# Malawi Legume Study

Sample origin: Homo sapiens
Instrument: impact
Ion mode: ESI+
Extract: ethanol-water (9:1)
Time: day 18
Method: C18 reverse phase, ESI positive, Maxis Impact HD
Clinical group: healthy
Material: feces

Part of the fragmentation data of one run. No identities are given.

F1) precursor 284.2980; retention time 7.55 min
ms2 = [(284.2965,100),(253.1432,8),(247.2473,7),(243.2388,7),(241.0935,10),(238.9152,7),(233.9108,9),(229.1002,9),(224.0953,7),(218.9158,7),(167.9273,9),(148.9303,8),(147.1178,6),(135.1136,8),(126.0911,7),(115.0445,6),(89.0600,15),(83.0895,9)]

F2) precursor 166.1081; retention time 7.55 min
ms2 = [(151.0159,5),(149.1012,5),(148.0898,6),(133.0760,4),(126.0742,5),(125.0697,14),(124.0884,100),(124.0650,9),(122.0707,4),(121.0708,4),(84.0390,6)]

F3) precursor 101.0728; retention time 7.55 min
ms2 = [(101.0716,100),(98.0076,13),(97.0328,9),(90.9464,4),(83.0894,4)]

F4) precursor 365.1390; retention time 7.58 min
ms2 = [(365.1337,100),(357.2271,5),(353.8520,6),(347.1847,6),(337.0989,7),(306.1485,6),(245.1184,5),(231.0679,5),(183.1506,9),(163.1453,5),(161.0974,6),(158.9619,7),(128.9500,7),(82.9463,8)]

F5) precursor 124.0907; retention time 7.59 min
ms2 = [(124.0882,100),(107.0598,1),(83.0602,2)]

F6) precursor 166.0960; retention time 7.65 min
ms2 = [(151.0171,6),(149.0881,6),(148.0884,7),(143.9775,4),(125.0826,3),(124.0885,100),(121.0621,3),(111.0465,4),(84.9634,3),(84.0462,16)]

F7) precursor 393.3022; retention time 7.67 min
ms2 = [(393.3044,100),(391.3186,8),(391.2128,2),(391.1100,3),(388.3931,4),(355.2598,6),(351.2171,3),(327.2239,3),(254.9854,5),(242.8361,4),(204.8849,7),(190.0322,4),(184.8859,3),(147.0028,3)]

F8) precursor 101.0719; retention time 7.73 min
ms2 = [(101.0706,100),(89.0086,12)]

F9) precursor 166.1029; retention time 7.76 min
ms2 = [(150.0680,5),(148.0848,4),(138.0576,3),(126.0909,4),(125.0709,21),(124.0880,100),(121.0114,5),(109.0408,4),(107.0396,4),(85.0387,5),(81.0704,4)]

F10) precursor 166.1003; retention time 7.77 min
ms2 = [(166.0994,100),(151.1111,3),(150.0728,2),(149.0762,3),(148.0853,3),(125.0879,5),(124.0885,76),(116.9746,3),(83.0719,3)]

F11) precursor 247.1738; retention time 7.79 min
ms2 = [(207.1398,6),(207.0924,5),(205.0131,6),(191.0375,5),(189.1179,6),(162.9122,6),(150.1327,7),(150.1020,8),(149.0878,7),(136.0885,8),(124.0887,100),(122.0885,11),(107.0647,7),(83.0611,15)]

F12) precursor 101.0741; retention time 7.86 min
ms2 = [(101.0715,100),(99.0825,5),(83.0876,5)]

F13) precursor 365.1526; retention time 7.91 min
ms2 = [(307.2332,58),(283.3268,100),(275.1624,61),(227.9330,70),(221.1202,64),(169.0372,97),(168.0379,64),(167.0534,100),(163.1110,52),(123.0302,73),(115.0739,79),(93.0721,88),(90.9752,61),(82.9454,64)]

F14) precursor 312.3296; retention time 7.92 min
ms2 = [(312.3305,100),(310.1322,3),(281.9180,4),(270.2845,16),(255.1742,4),(251.1806,3),(238.8607,4),(231.1148,5),(225.2122,5),(209.1164,3),(193.0953,4),(184.8889,6),(162.1603,4),(149.0628,8),(138.0647,4),(120.0576,4),(88.0644,4),(86.1163,3)]

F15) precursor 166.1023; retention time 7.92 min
ms2 = [(166.0995,100),(151.0960,2),(149.0930,3),(149.0726,3),(148.0898,10),(125.0836,12),(124.1149,4),(124.0893,68),(107.0630,3),(84.9523,4),(84.0466,3),(83.0631,6),(81.0431,4)]

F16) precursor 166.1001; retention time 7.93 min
ms2 = [(166.0990,100),(164.1208,3),(151.0126,5),(150.0701,4),(150.0164,6),(149.0974,4),(126.1024,4),(125.0892,15),(124.0891,97),(123.0982,5),(122.0630,3),(107.0675,8),(84.0465,11)]

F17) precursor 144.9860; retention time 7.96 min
ms2 = [(144.9840,47),(142.9894,5),(131.9641,12),(129.0362,5),(122.9617,4),(121.9675,100),(121.9323,5),(104.0452,5),(86.0613,7),(85.0425,9)]

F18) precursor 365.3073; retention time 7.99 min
ms2 = [(365.3049,94),(363.1572,32),(253.9859,31),(253.9364,27),(253.1044,24),(249.1054,25),(241.1154,31),(226.9887,25),(226.9543,100),(224.8834,24),(184.8957,30),(152.9436,37),(142.9819,23),(128.9344,24),(90.9761,21),(87.0468,26),(82.9466,30)]

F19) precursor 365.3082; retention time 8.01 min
ms2 = [(365.3073,100),(363.3823,28),(357.6534,22),(348.2357,25),(251.0513,51),(184.8961,63),(168.0412,33),(158.9665,31),(145.0998,28),(90.9775,26)]

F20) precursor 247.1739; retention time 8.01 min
ms2 = [(230.1360,6),(208.1398,5),(205.9852,9),(203.1534,11),(195.9969,5),(189.1129,9),(181.9755,6),(176.0439,9),(174.0341,7),(160.9114,5),(150.1171,5),(149.0866,8),(148.0924,14),(125.0884,8),(124.0877,100)]

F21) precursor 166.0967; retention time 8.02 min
ms2 = [(152.0782,3),(150.9539,3),(149.0870,5),(148.1142,3),(148.0889,7),(125.0900,16),(124.0901,100),(120.0335,4),(107.0645,3),(85.0389,3),(84.0398,5),(83.0632,3)]

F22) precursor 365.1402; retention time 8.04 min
ms2 = [(365.1429,100),(363.2172,6),(347.1521,3),(345.2182,4),(299.1184,3),(286.1094,3),(285.2853,3),(252.0973,3),(249.1353,3),(226.9529,4),(222.8675,3),(184.8891,5),(173.0898,3),(158.9508,4),(137.0944,2),(131.0867,4),(90.9774,4),(87.0482,5)]

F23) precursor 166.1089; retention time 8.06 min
ms2 = [(149.0885,8),(148.0874,4),(125.0932,8),(125.0710,6),(124.0887,100),(124.0574,4),(123.0660,3),(120.0809,3),(97.0409,4),(84.0442,5),(83.0632,4),(81.0447,2)]

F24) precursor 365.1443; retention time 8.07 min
ms2 = [(365.1420,100),(363.1172,7),(298.8646,7),(254.0358,6),(247.1362,5),(243.0943,10),(237.1140,14),(225.8988,7),(158.9704,16),(137.0982,8),(107.9663,8),(98.9768,8),(90.9737,5),(87.9799,7)]

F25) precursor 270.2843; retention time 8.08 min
ms2 = [(270.2845,100),(231.1499,4),(230.1289,9),(212.1358,4),(159.1582,5),(152.0484,3),(149.0770,9),(98.0729,4),(85.1019,12),(83.0880,6)]

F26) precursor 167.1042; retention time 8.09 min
ms2 = [(151.0143,4),(125.0899,7),(125.0633,5),(124.0886,100),(124.0388,5),(107.0869,4),(85.0440,8),(84.0454,9)]

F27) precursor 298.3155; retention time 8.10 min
ms2 = [(298.3159,100),(296.1784,8),(282.2836,11),(256.2692,5),(241.0341,4),(240.2441,5),(240.1341,5),(238.1036,6),(226.9583,9),(225.1110,6),(224.0892,4),(221.1204,6),(184.8900,5),(149.0974,6),(141.0801,4),(123.0836,5),(95.0857,5),(85.0316,8)]

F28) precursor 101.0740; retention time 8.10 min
ms2 = [(101.0716,100),(98.0057,5),(92.9485,5)]

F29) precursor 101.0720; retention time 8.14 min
ms2 = [(101.0724,100),(83.0753,4)]

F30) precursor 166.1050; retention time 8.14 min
ms2 = [(150.0697,9),(149.0944,4),(148.0532,5),(130.0619,4),(126.0923,3),(126.0739,3),(125.0886,13),(125.0742,13),(124.0892,100),(108.0716,4),(107.9999,5),(107.0621,8),(99.0574,4),(84.0450,8),(83.0614,4),(80.9470,4)]

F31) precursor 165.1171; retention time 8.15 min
ms2 = [(165.1156,52),(149.0698,4),(148.0899,21),(136.0507,6),(133.0875,4),(125.0748,6),(125.0384,4),(124.0887,100),(118.9715,5),(108.0075,4),(107.0611,4),(97.0769,5),(84.0461,3)]

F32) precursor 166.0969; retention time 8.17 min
ms2 = [(166.0997,100),(149.0892,4),(148.0922,7),(146.9655,3),(138.0907,2),(137.1099,2),(125.0884,6),(124.0899,82),(107.0611,9),(85.0533,4),(84.0452,7),(83.0623,3)]

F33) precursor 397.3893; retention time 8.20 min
ms2 = [(397.3914,100),(395.3181,11),(394.8683,11),(349.2090,10),(337.1186,15),(316.3135,11),(315.3120,17),(287.2712,13),(280.0909,9),(279.0105,8),(259.2528,9),(240.2326,8),(232.0537,8),(230.8610,10),(203.1782,8),(191.0759,13),(154.9760,11),(107.0890,12)]

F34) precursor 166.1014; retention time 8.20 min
ms2 = [(166.1000,84),(151.0121,2),(150.0193,3),(149.0897,3),(148.0856,2),(147.0760,3),(126.0948,2),(125.0912,10),(125.0710,5),(124.0890,100),(124.0443,2),(107.0608,2),(97.0822,3),(84.0450,6),(75.8772,3)]

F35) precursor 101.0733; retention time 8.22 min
ms2 = [(101.0720,100),(83.0863,11)]

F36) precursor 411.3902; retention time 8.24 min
ms2 = [(393.3755,9),(366.1407,4),(329.9249,5),(280.1616,5),(273.0760,9),(267.2719,4),(233.0903,4),(211.1073,9),(195.0728,5),(189.0179,4),(185.8827,4),(184.8951,6),(177.9924,5),(135.1168,5),(127.1153,10),(123.0402,4),(110.1015,10),(109.1036,100)]

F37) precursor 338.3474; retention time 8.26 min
ms2 = [(338.3484,100),(322.3166,9),(321.3178,31),(303.3138,8),(254.2565,4),(205.1965,3),(191.1847,3),(142.1261,4),(139.1109,4),(128.1105,10),(125.0949,3),(121.1028,4),(114.0920,4),(100.0774,5),(97.1037,7),(95.0829,4),(85.1035,5),(83.0877,8)]

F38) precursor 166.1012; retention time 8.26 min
ms2 = [(166.1010,100),(150.0727,2),(149.0904,3),(148.0877,7),(136.1050,3),(125.0841,8),(125.0535,7),(124.0902,74),(124.0522,5),(123.8805,2),(123.0938,7),(84.9651,4),(84.0649,3),(84.0466,2),(83.0598,3),(81.0439,3)]

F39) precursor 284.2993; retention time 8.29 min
ms2 = [(284.3010,100),(267.2964,4),(262.1341,5),(259.9890,4),(243.2869,3),(238.8843,3),(219.1393,3),(215.9064,3),(201.0755,3),(184.0896,4),(151.0643,4),(95.0877,6),(90.9766,6),(84.0831,7)]

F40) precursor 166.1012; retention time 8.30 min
ms2 = [(166.1009,100),(148.0947,2),(138.0408,2),(126.0923,2),(125.0866,9),(124.0894,67),(124.0587,2),(123.0822,2),(121.0767,2),(107.0856,2),(107.0654,1),(84.0463,4),(83.0637,3),(81.0425,3)]

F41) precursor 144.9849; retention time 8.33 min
ms2 = [(144.9836,34),(132.0004,3),(131.9621,13),(123.9663,3),(122.9699,3),(121.9677,100),(119.0620,5),(104.0480,14)]

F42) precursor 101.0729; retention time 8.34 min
ms2 = [(101.0728,100),(98.0056,12)]

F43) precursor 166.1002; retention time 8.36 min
ms2 = [(166.1014,100),(150.0687,3),(148.0917,9),(136.1018,3),(126.0671,2),(125.0755,4),(124.0892,89),(122.0381,3),(107.0622,3),(83.0633,4),(81.0448,3),(80.9509,3)]

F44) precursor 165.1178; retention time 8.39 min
ms2 = [(165.1151,54),(150.0630,3),(149.1171,3),(149.0748,4),(148.0912,23),(125.1028,6),(125.0740,6),(124.0895,100),(124.0247,4),(107.0615,12),(107.0255,3),(106.0412,3),(84.0478,4),(83.0501,3)]

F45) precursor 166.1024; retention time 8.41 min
ms2 = [(166.1008,100),(148.0910,14),(126.0800,4),(125.0945,5),(125.0739,8),(124.0892,81),(123.0860,3),(122.0892,4),(121.0843,4),(109.0438,3),(85.0430,7),(84.0475,3),(83.0624,7)]

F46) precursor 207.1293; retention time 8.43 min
ms2 = [(207.1282,100),(191.1430,8),(167.0962,10),(166.1283,10),(166.0972,15),(165.1165,51),(149.1124,7),(149.0930,7),(149.0773,7),(148.0895,27),(121.0782,6),(119.0873,8),(84.0497,11),(83.0612,11)]

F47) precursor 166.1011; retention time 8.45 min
ms2 = [(166.1016,100),(149.0744,3),(148.0909,4),(142.9720,3),(137.1049,2),(125.0857,12),(124.0890,91),(123.0964,3),(109.0048,3),(108.0098,3),(107.0641,3),(81.0394,2)]

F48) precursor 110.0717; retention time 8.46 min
ms2 = [(110.0735,100),(106.0176,65),(105.9995,12),(99.0182,9),(97.9990,7),(97.0105,34),(86.9871,9)]

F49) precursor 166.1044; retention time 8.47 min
ms2 = [(150.1044,2),(149.0812,3),(148.0933,6),(139.1056,4),(126.0853,3),(125.0798,7),(124.0898,100),(124.0445,4),(123.0944,2),(121.0788,3),(107.0643,8),(94.0675,3),(85.0432,3),(83.0655,4)]

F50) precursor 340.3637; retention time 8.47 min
ms2 = [(340.3644,100),(338.3516,3),(338.1175,16),(295.8972,3),(242.8481,2),(219.0908,3),(202.0317,2),(193.0816,3),(191.0138,2),(183.1595,4),(173.0741,2),(141.0170,3),(140.9768,2),(124.0919,2),(123.0424,2),(111.1216,4),(88.0741,2),(85.1049,3)]

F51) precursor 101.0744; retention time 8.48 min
ms2 = [(101.0720,100),(83.0850,13)]

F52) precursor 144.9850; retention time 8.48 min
ms2 = [(144.9851,32),(131.9633,17),(128.0361,3),(123.9660,5),(122.9708,2),(121.9683,100),(104.0480,11),(104.0215,3),(103.9561,6),(103.0492,2),(87.0201,3),(85.0416,12)]

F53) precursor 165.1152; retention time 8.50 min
ms2 = [(165.1130,43),(149.0950,4),(148.0503,3),(146.0867,4),(138.0929,4),(125.0858,5),(125.0574,6),(124.0880,100),(123.0925,12),(107.0632,14)]

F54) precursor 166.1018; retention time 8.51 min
ms2 = [(166.0978,100),(150.0658,3),(149.0781,2),(148.0874,6),(136.0142,2),(126.0777,2),(125.0825,5),(124.0872,80),(107.0595,2),(105.0345,2),(84.0438,8),(80.9510,2)]

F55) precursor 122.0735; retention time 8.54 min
ms2 = [(122.0710,100),(83.0621,36)]

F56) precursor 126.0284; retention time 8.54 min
ms2 = [(126.0260,93),(85.0376,100),(84.0561,78)]

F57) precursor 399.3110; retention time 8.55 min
ms2 = [(399.3065,100),(397.1790,7),(397.1381,8),(396.1376,7),(355.9770,8),(332.1534,15),(326.1622,9),(326.1047,8),(287.8208,11),(284.8096,8),(266.9287,7),(190.8738,7),(188.0489,7),(132.9898,8),(131.0721,10),(123.0439,9),(95.0466,7),(85.1021,8)]

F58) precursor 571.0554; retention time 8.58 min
ms2 = [(571.0571,100),(569.3262,12),(568.5761,14),(568.5204,14),(568.4251,18),(532.2712,12),(441.2976,16),(409.2706,18),(342.7698,12),(301.2979,11),(300.2923,21),(300.2612,14),(233.1756,20),(216.1487,14),(215.1561,12),(186.1253,12),(178.1497,12),(175.1279,15)]

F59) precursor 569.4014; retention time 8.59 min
ms2 = [(567.8380,40),(566.6138,27),(498.5795,25),(435.0007,23),(431.8651,25),(413.2632,28),(384.2608,28),(371.2484,34),(283.2777,26),(273.1819,24),(265.0773,23),(254.2903,29),(226.9558,77),(215.1659,40),(186.1236,100),(179.1048,27),(97.0672,24),(80.9490,30)]

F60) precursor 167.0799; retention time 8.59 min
ms2 = [(151.0134,4),(150.0668,4),(148.0888,3),(125.0815,16),(124.0874,100),(122.0952,4),(107.0575,6),(85.0401,5),(81.0413,3),(80.9469,4)]

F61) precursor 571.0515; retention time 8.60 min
ms2 = [(571.0565,100),(568.5656,18),(560.9870,4),(556.1367,5),(552.5592,5),(538.8411,4),(538.4988,4),(482.7689,4),(465.2752,5),(453.0332,4),(338.1064,4),(300.2892,8),(244.1700,4),(215.1470,6),(186.1262,12),(128.9864,4),(117.0926,14),(95.0861,4)]

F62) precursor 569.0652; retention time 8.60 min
ms2 = [(566.5593,31),(566.4630,31),(546.8517,33),(440.9552,38),(384.7470,30),(291.2202,46),(267.1784,38),(244.1696,54),(235.9627,28),(228.8173,36),(226.9501,60),(204.1261,33),(195.9729,62),(157.1058,28),(140.0802,32),(117.0914,74),(90.9777,100),(81.0320,91)]

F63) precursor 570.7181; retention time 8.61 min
ms2 = [(570.7187,100),(568.5720,10),(568.4401,6),(566.4366,5),(525.8635,6),(506.1402,5),(505.3365,6),(306.2080,6),(300.2891,13),(263.9511,5),(248.1617,4),(244.1647,8),(216.1489,6),(184.8840,6),(175.1310,6),(157.1201,6),(117.0885,6),(81.0313,10)]

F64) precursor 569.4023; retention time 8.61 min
ms2 = [(567.4887,38),(567.1671,45),(371.2415,45),(362.9247,52),(282.2790,51),(251.8161,38),(247.8326,36),(244.1691,43),(233.1758,47),(228.7927,35),(227.9520,39),(215.0451,39),(186.1284,89),(184.8888,100),(175.1321,67),(157.0994,54),(117.0911,55),(81.0303,48)]

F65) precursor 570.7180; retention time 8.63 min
ms2 = [(570.7199,100),(568.5587,6),(502.1243,3),(457.9011,4),(438.2821,3),(409.7655,4),(389.2620,3),(342.2402,4),(331.2290,6),(302.2228,4),(300.2867,4),(244.1672,8),(233.1755,6),(215.1428,9),(186.1252,9),(169.0315,4),(117.0920,8),(90.9757,4)]

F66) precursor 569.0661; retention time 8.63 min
ms2 = [(567.3447,36),(564.0500,34),(563.3900,38),(491.3218,52),(380.2375,54),(371.2333,42),(311.2186,44),(283.2757,58),(282.2817,63),(250.1117,35),(247.8309,100),(233.1795,68),(228.8139,45),(215.1455,40),(186.1306,77),(184.8893,32),(158.9632,32),(117.0905,89)]

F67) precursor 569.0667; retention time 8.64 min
ms2 = [(567.3512,47),(566.5649,54),(496.8305,58),(311.3158,50),(310.3166,45),(302.2113,91),(300.2870,83),(273.1851,90),(267.1806,49),(248.1748,50),(247.8272,97),(244.1683,84),(233.1686,67),(226.9545,79),(215.1440,58),(175.1334,75),(117.0947,80),(81.0321,100)]

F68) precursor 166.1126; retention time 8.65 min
ms2 = [(163.7969,3),(152.0051,2),(148.0896,9),(137.1074,2),(126.1186,3),(125.0928,9),(125.0718,6),(124.0877,100),(123.0785,2),(120.0884,3),(109.0758,3),(107.0591,7),(98.0707,2),(97.0735,3),(85.0740,3),(84.0533,4)]

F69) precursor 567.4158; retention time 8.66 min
ms2 = [(565.8609,37),(565.3914,29),(564.3776,56),(371.2356,70),(312.3128,32),(311.3111,29),(310.3139,100),(299.3043,47),(291.2161,40),(282.2799,86),(267.1781,72),(255.1609,27),(216.1391,29),(215.1450,34),(202.9045,35),(186.1247,62),(175.1293,38),(117.0923,78)]

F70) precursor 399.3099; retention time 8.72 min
ms2 = [(399.3072,100),(397.4737,6),(397.2076,7),(397.1849,6),(382.4142,6),(380.1254,5),(373.9732,5),(354.8120,8),(352.9221,7),(351.1493,6),(280.0138,9),(239.0945,5),(209.0810,5),(190.9039,5),(184.8889,13),(130.9653,5),(101.0717,11),(90.9730,6)]

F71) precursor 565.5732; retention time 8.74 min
ms2 = [(565.5693,65),(563.3663,30),(563.2907,13),(474.2883,11),(362.9294,13),(328.3398,13),(327.3391,19),(312.8508,11),(310.3142,67),(299.3134,24),(282.2791,100),(233.1735,16),(226.9594,23),(212.1017,15),(184.8902,15),(158.9598,16),(148.0079,16),(101.0959,14)]

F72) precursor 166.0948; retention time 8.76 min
ms2 = [(166.0978,100),(150.0540,2),(149.8353,2),(148.9906,2),(148.0820,5),(133.9723,2),(125.0917,5),(125.0829,5),(124.0880,84),(107.0627,2),(99.0805,2)]

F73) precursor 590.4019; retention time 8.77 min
ms2 = [(590.4001,100),(588.8901,4),(588.5514,48),(588.4580,5),(588.4100,6),(587.5472,91),(587.4362,5),(331.2167,4),(325.8907,5),(313.1932,10),(305.8698,8),(244.1677,6),(228.8187,5),(226.9532,6),(215.1443,4),(186.1237,7),(175.1337,4),(117.0909,11)]

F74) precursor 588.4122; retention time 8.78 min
ms2 = [(583.0733,22),(545.3719,32),(413.8892,21),(311.2143,27),(308.0177,20),(267.1869,34),(255.1659,42),(247.8324,59),(233.1660,50),(215.1349,25),(199.9387,20),(187.1275,23),(186.1234,87),(185.1193,24),(184.8887,70),(175.1360,76),(117.0914,100),(81.0316,57)]
